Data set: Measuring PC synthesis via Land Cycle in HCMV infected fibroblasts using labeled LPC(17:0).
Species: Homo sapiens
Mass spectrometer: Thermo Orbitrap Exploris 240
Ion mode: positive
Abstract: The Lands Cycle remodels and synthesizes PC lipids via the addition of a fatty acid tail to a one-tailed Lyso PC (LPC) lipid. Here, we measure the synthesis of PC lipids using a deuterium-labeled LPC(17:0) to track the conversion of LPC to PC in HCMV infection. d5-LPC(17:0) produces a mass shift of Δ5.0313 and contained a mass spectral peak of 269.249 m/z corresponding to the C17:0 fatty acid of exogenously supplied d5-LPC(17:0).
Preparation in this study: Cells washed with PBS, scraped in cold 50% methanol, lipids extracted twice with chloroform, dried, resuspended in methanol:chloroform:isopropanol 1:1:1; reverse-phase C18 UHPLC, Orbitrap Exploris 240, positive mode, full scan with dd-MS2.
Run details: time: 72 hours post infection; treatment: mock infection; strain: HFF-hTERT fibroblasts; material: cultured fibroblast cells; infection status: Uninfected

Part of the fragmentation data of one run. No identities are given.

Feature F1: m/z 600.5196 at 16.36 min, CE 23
```
#1 '89.0597': 999
#2 '518.3978': 812
#3 '155.0207': 811
#4 '273.1815': 685
```

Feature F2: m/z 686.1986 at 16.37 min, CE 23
```
#1 '431.0864': 999
#2 '429.0886': 433
#3 '357.0676': 365
#4 '355.0699': 320
#5 '430.0902': 291
#6 '359.0288': 209
#7 '361.0269': 187
#8 '686.2024': 160
#9 '356.0704': 144
#10 '228.9677': 103
```

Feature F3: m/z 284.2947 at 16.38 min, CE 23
```
#1 '284.2946': 999
```

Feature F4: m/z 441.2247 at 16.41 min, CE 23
```
#1 '441.2243': 999
#2 '441.2980': 34
```

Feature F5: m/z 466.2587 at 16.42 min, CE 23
```
#1 '228.9699': 999
#2 '381.1685': 863
#3 '65.0761': 399
#4 '150.1768': 396
#5 '196.2521': 394
#6 '65.0788': 392
#7 '442.9395': 388
#8 '104.9170': 387
#9 '328.8771': 383
#10 '197.9028': 377
```

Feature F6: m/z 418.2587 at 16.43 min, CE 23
```
#1 '228.9639': 999
#2 '418.2561': 676
#3 '373.6845': 531
#4 '172.9343': 513
#5 '144.1175': 477
```

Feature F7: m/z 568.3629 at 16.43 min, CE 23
```
#1 '483.2719': 999
#2 '107.9670': 218
#3 '228.9681': 182
#4 '458.8069': 117
#5 '355.8322': 113
#6 '216.1055': 112
#7 '142.8860': 109
```

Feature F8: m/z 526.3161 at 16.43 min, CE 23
```
#1 '441.2234': 999
#2 '107.9669': 161
#3 '442.2290': 126
#4 '202.0658': 119
#5 '133.0858': 77
#6 '62.0103': 75
#7 '156.0025': 68
#8 '103.8560': 65
#9 '84.0816': 62
```

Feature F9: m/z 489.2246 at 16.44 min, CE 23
```
#1 '489.2245': 999
#2 '433.2493': 10
#3 '377.1881': 9
```

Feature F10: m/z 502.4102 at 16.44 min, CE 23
```
#1 '281.0515': 999
#2 '299.0629': 831
#3 '202.0660': 785
#4 '59.0012': 446
#5 '120.1527': 409
#6 '367.3521': 377
#7 '194.0957': 356
#8 '137.9931': 344
#9 '244.9998': 340
#10 '219.1449': 338
```

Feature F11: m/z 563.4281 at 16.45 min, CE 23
```
#1 '563.4274': 999
```

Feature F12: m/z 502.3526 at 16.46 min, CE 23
```
#1 '228.9667': 999
#2 '415.0379': 560
#3 '502.3529': 524
#4 '299.0624': 437
#5 '281.0512': 381
#6 '496.4614': 315
#7 '61.9817': 314
#8 '167.0570': 276
#9 '86.8946': 276
#10 '364.7760': 274
```

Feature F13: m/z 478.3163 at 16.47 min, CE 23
```
#1 '228.9609': 999
#2 '202.0894': 830
#3 '380.0366': 517
#4 '335.7985': 502
#5 '304.1994': 500
#6 '261.1015': 477
#7 '71.0663': 475
```

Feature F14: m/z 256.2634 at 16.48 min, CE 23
```
#1 '256.2632': 999
```

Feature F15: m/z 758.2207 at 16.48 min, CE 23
```
#1 '299.0614': 999
#2 '429.0880': 890
#3 '503.1075': 775
#4 '281.0508': 577
#5 '415.0360': 469
#6 '355.0696': 452
#7 '359.0285': 364
#8 '221.0840': 280
#9 '239.0954': 217
#10 '149.0452': 159
```

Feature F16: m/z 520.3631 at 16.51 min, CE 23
```
#1 '228.9652': 999
#2 '202.0893': 951
#3 '201.1724': 569
#4 '96.0653': 519
```

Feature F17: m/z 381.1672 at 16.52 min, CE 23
```
#1 '381.1671': 999
#2 '381.2971': 76
#3 '381.3551': 29
#4 '380.3522': 16
```

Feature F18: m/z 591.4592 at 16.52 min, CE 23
```
#1 '591.4584': 999
#2 '228.9643': 12
```

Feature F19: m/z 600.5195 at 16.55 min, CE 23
```
#1 '202.0894': 999
#2 '228.9687': 858
#3 '101.0745': 624
#4 '149.1012': 581
#5 '531.3031': 579
#6 '351.0219': 546
#7 '174.0387': 520
#8 '130.0351': 484
```

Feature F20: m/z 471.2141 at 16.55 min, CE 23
```
#1 '471.2139': 999
#2 '202.0779': 79
#3 '405.3207': 31
#4 '237.1333': 18
#5 '228.9626': 17
#6 '140.1686': 15
#7 '73.8796': 12
```

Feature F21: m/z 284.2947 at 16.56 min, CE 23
```
#1 '284.2947': 999
#2 '202.0782': 7
```

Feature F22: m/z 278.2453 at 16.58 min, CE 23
```
#1 '278.2451': 999
#2 '202.0779': 562
#3 '149.8506': 97
#4 '264.9307': 95
#5 '63.0751': 90
#6 '133.8323': 90
#7 '143.9597': 78
```

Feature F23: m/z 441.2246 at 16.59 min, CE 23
```
#1 '441.2246': 999
#2 '202.0779': 15
```

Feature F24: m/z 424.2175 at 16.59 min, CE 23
```
#1 '424.2173': 999
#2 '202.0778': 127
#3 '413.5029': 24
#4 '318.7793': 22
#5 '111.1074': 19
#6 '51.9750': 18
#7 '384.0804': 18
#8 '115.8405': 17
#9 '122.0074': 17
#10 '75.0265': 16
```

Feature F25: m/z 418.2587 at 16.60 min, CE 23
```
#1 '228.9658': 999
#2 '75.9460': 531
#3 '113.0042': 455
```

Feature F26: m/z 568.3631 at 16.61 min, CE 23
```
#1 '483.2715': 999
#2 '228.9717': 118
#3 '163.1242': 116
#4 '374.7991': 109
#5 '560.8587': 105
#6 '136.8708': 98
#7 '141.9890': 97
#8 '464.4027': 96
#9 '294.9428': 96
#10 '484.2756': 94
```

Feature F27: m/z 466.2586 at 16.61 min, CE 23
```
#1 '381.1677': 999
#2 '107.9669': 963
#3 '228.9694': 926
#4 '166.8372': 442
#5 '228.9561': 414
#6 '61.9922': 411
#7 '261.7939': 383
#8 '369.9658': 367
#9 '132.8431': 357
#10 '84.8745': 356
```

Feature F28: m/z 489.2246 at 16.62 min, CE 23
```
#1 '489.2245': 999
#2 '433.2499': 12
#3 '377.1881': 11
#4 '228.9618': 6
```

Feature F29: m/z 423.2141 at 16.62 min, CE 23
```
#1 '423.2138': 999
#2 '58.9111': 6
#3 '312.7557': 5
#4 '73.0235': 5
```

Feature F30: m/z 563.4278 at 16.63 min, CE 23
```
#1 '563.4276': 999
#2 '228.9619': 7
```
